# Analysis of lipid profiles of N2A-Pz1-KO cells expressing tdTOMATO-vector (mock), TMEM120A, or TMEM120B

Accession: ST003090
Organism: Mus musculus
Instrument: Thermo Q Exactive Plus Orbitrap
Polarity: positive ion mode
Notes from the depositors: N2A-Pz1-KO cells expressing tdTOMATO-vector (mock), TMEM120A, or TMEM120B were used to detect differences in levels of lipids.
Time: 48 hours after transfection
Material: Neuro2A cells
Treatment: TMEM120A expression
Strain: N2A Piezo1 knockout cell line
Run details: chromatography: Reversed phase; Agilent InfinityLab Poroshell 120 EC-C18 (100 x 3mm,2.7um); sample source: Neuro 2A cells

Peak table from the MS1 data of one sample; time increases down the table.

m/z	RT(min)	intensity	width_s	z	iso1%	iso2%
653.999	14.60	1.1e5	4	-	-	-
656.563	14.60	1.1e5	7	-	-	-
536.957	14.60	1.0e5	10	-	-	-
666.603	14.61	6.6e5	11	-	-	-
851.635	14.61	3.2e5	14	-	-	-
828.702	14.61	1.7e5	17	-	-	-
707.540	14.61	8.4e4	6	-	-	-
805.677	14.62	5.2e5	12	-	-	-
735.609	14.62	3.6e5	10	-	-	-
698.628	14.62	3.4e5	13	-	-	-
541.519	14.62	1.8e5	11	-	-	-
629.605	14.62	1.3e5	9	-	-	-
605.540	14.62	1.3e5	10	-	-	-
555.525	14.62	1.1e5	9	-	-	-
668.529	14.63	4.7e5	10	-	-	-
645.564	14.63	3.8e5	11	-	-	-
609.665	14.63	2.3e5	12	-	-	-
794.685	14.63	2.1e5	11	-	-	-
722.665	14.63	1.9e5	10	-	-	-
506.420	14.63	1.3e5	6	-	-	-
653.655	14.63	1.2e5	10	-	-	-
649.516	14.63	1.1e5	5	-	-	-
675.595	14.63	9.4e4	6	-	-	-
732.649	14.64	1.6e5	11	-	-	-
520.508	14.64	1.2e5	12	-	-	-
316.320	14.64	8.7e4	17	-	-	-
856.678	14.65	5.6e5	14	-	-	-
850.631	14.65	5.3e5	15	-	-	-
621.544	14.65	3.8e5	12	1	50	-
593.597	14.65	3.6e5	12	-	-	-
907.258	14.65	3.6e5	10	-	-	-
608.597	14.65	3.4e5	12	-	-	-
779.661	14.65	3.1e5	15	-	-	-
627.534	14.65	2.1e5	13	1	52	-
722.628	14.65	2.0e5	13	1	55	-
388.342	14.65	1.7e5	56	-	-	-
553.603	14.65	1.0e5	7	-	-	-
712.587	14.65	9.1e4	5	-	-	-
644.560	14.66	7.5e5	11	-	-	-
600.556	14.66	7.0e5	12	-	-	-
837.680	14.66	6.3e5	14	1	52	18
552.514	14.66	5.7e5	10	-	-	-
818.707	14.66	4.9e5	13	-	-	-
650.571	14.66	3.9e5	10	1	42	-
667.606	14.66	3.5e5	10	-	-	-
595.649	14.66	2.6e5	10	1	49	-
670.576	14.66	2.1e5	12	1	48	-
869.600	14.66	1.2e5	8	-	-	-
751.583	14.66	1.2e5	7	-	-	-
561.523	14.66	1.1e5	8	-	-	-
403.232	14.66	9.9e4	22	-	-	-
693.542	14.66	9.4e4	7	-	-	-
734.606	14.66	7.2e5	12	-	-	-
634.613	14.66	5.1e5	13	-	-	-
742.618	14.66	2.1e5	12	1	51	-
723.668	14.66	1.0e5	7	-	-	-
858.684	14.66	9.1e4	6	-	-	-
610.669	14.66	8.7e4	5	-	-	-
746.665	14.67	1.0e5	7	-	-	-
674.592	14.68	2.0e5	15	-	-	-
985.588	14.68	1.8e5	11	-	-	-
559.553	14.68	1.6e5	8	-	-	-
709.652	14.68	1.4e5	11	-	-	-
835.681	14.68	1.0e5	6	-	-	-
620.561	14.69	6.1e5	11	1	47	-
878.719	14.69	3.4e5	13	-	-	-
970.597	14.69	3.1e5	10	1	34	-
635.616	14.69	2.9e5	10	-	-	-
601.559	14.69	2.6e5	13	-	-	-
826.632	14.69	2.4e5	17	1	61	-
676.586	14.69	1.7e5	13	1	60	-
700.608	14.69	1.2e5	3	-	-	-
616.602	14.69	9.3e4	4	-	-	-
762.626	14.70	7.6e5	12	1	19	-
506.529	14.70	6.9e5	12	1	39	-
639.695	14.70	6.0e5	12	1	27	-
857.681	14.70	2.8e5	13	-	-	-
304.248	14.70	1.0e5	36	-	-	-
821.672	14.70	9.3e4	8	-	-	-
852.682	14.71	4.6e5	13	-	-	-
597.564	14.71	3.9e5	12	-	-	-
834.677	14.71	2.3e5	9	-	-	-
762.589	14.71	2.2e5	10	-	-	-
602.571	14.71	1.6e5	9	-	-	-
810.635	14.71	1.3e5	16	-	-	-
625.660	14.71	1.0e5	6	-	-	-
591.534	14.71	1.0e5	8	-	-	-
576.534	14.72	7.9e5	11	-	-	-
866.660	14.72	6.3e5	14	-	-	-
969.593	14.72	5.5e5	12	-	-	-
989.796	14.72	1.9e5	10	-	-	-
982.275	14.72	1.7e5	13	-	-	-
332.149	14.72	1.3e5	91	-	-	-
532.480	14.72	1.0e5	7	-	-	-
639.591	14.72	8.4e5	16	-	-	-
646.576	14.72	8.2e5	12	1	47	-
904.735	14.72	3.3e5	12	1	57	-
842.717	14.72	2.7e5	12	-	-	-
582.629	14.72	2.1e5	10	-	-	-
610.659	14.72	1.5e5	9	-	-	-
710.720	14.72	1.2e5	3	-	-	-
645.585	14.72	9.7e4	6	-	-	-
553.459	14.73	3.8e5	10	1	39	-
853.685	14.73	2.6e5	18	-	-	-
744.707	14.73	1.7e5	13	-	-	-
532.545	14.73	1.7e5	12	-	-	-
567.534	14.73	1.5e5	12	-	-	-
820.669	14.74	4.9e5	13	-	-	-
892.677	14.74	4.5e5	23	-	-	-
988.793	14.74	2.9e5	13	-	-	-
879.723	14.74	2.1e5	13	-	-	-
1014.808	14.74	2.0e5	12	-	-	-
714.602	14.74	1.1e5	10	-	-	-
772.657	14.74	1.1e5	11	-	-	-
736.659	14.74	1.0e5	6	-	-	-
983.275	14.75	1.2e5	8	-	-	-
475.414	14.76	7.3e5	12	1	37	-
604.602	14.76	6.4e5	12	-	-	-
642.603	14.76	5.0e5	5	1	61	32
577.537	14.76	3.1e5	12	-	-	-
644.581	14.76	2.3e5	13	-	-	-
419.351	14.76	2.3e5	11	-	-	-
768.629	14.76	1.2e5	9	-	-	-
803.635	14.77	6.5e5	14	-	-	-
787.640	14.77	5.7e5	13	-	-	-
841.714	14.77	4.6e5	15	-	-	-
790.668	14.77	3.4e5	12	-	-	-
629.549	14.77	2.6e5	22	-	-	-
558.545	14.77	2.5e5	14	-	-	-
980.277	14.77	2.2e5	12	-	-	-
832.644	14.77	2.1e5	11	-	-	-
709.717	14.77	2.0e5	11	-	-	-
855.702	14.77	1.6e5	14	-	-	-
745.710	14.77	9.7e4	5	-	-	-
584.560	14.78	2.6e5	15	1	33	-
531.477	14.78	2.4e5	12	-	-	-
981.277	14.78	2.3e5	12	-	-	-
723.733	14.78	2.2e5	16	1	47	-
563.587	14.78	1.6e5	15	-	-	-
758.722	14.78	1.6e5	11	-	-	-
494.456	14.78	1.6e5	13	-	-	-
1015.812	14.78	1.4e5	10	-	-	-
581.540	14.78	1.2e5	3	-	-	-
403.232	14.78	1.1e5	50	-	-	-
699.668	14.78	9.8e4	8	-	-	-
828.648	14.79	6.9e5	14	1	54	-
657.602	14.79	3.3e5	10	-	-	-
918.694	14.79	2.2e5	14	1	57	-
618.581	14.79	1.9e5	10	-	-	-
693.686	14.79	1.3e5	8	-	-	-
315.122	14.79	1.3e5	110	-	-	-
703.574	14.79	9.6e4	8	-	-	-
735.733	14.79	4.9e5	10	-	-	-
867.664	14.79	3.5e5	17	-	-	-
605.605	14.79	3.2e5	11	-	-	-
854.699	14.79	2.9e5	16	-	-	-
893.681	14.79	2.5e5	24	-	-	-
804.639	14.79	1.8e5	11	-	-	-
791.671	14.79	1.6e5	15	-	-	-
833.647	14.79	1.3e5	11	-	-	-
562.519	14.79	1.2e5	8	-	-	-
637.596	14.79	1.1e5	6	-	-	-
670.610	14.80	3.8e5	12	1	46	-
392.287	14.80	2.3e5	178	-	-	-
848.689	14.80	2.1e5	9	-	-	-
876.646	14.80	1.8e5	10	1	63	-
681.590	14.80	1.5e5	9	-	-	-
371.204	14.80	1.1e5	5	-	-	-
522.560	14.80	1.1e5	7	-	-	-
791.562	14.80	1.0e5	4	-	-	-
597.545	14.81	6.4e5	11	1	50	-
758.650	14.81	5.6e5	11	1	44	-
816.684	14.81	4.4e5	12	1	45	-
749.748	14.81	4.4e5	10	1	51	-
622.577	14.81	4.2e5	13	-	-	-
895.696	14.81	4.1e5	27	-	-	-
684.649	14.81	3.6e5	11	1	53	-
705.599	14.81	3.0e5	9	1	50	-
670.597	14.81	1.2e5	15	-	-	-
734.665	14.81	1.2e5	8	-	-	-
643.642	14.81	1.1e5	10	-	-	-
353.174	14.81	1.0e5	10	-	-	-
721.717	14.81	9.3e4	7	-	-	-
853.650	14.82	6.2e5	13	1	32	-
669.542	14.82	5.1e5	11	-	-	-
736.736	14.82	2.7e5	10	-	-	-
651.637	14.82	1.9e5	11	-	-	-
745.637	14.82	1.1e5	9	-	-	-
647.548	14.82	1.1e5	2	-	-	-
668.619	14.83	7.6e5	10	-	-	-
829.714	14.83	2.8e5	13	1	54	-
360.180	14.83	2.0e5	108	-	-	-
688.644	14.83	9.2e4	5	-	-	-
658.606	14.84	1.7e5	10	-	-	-
623.580	14.84	1.6e5	14	-	-	-
594.509	14.84	1.6e5	12	-	-	-
785.668	14.84	1.6e5	13	-	-	-
523.519	14.84	1.1e5	7	-	-	-
912.706	14.84	1.0e5	4	-	-	-
636.592	14.85	2.0e5	13	-	-	-
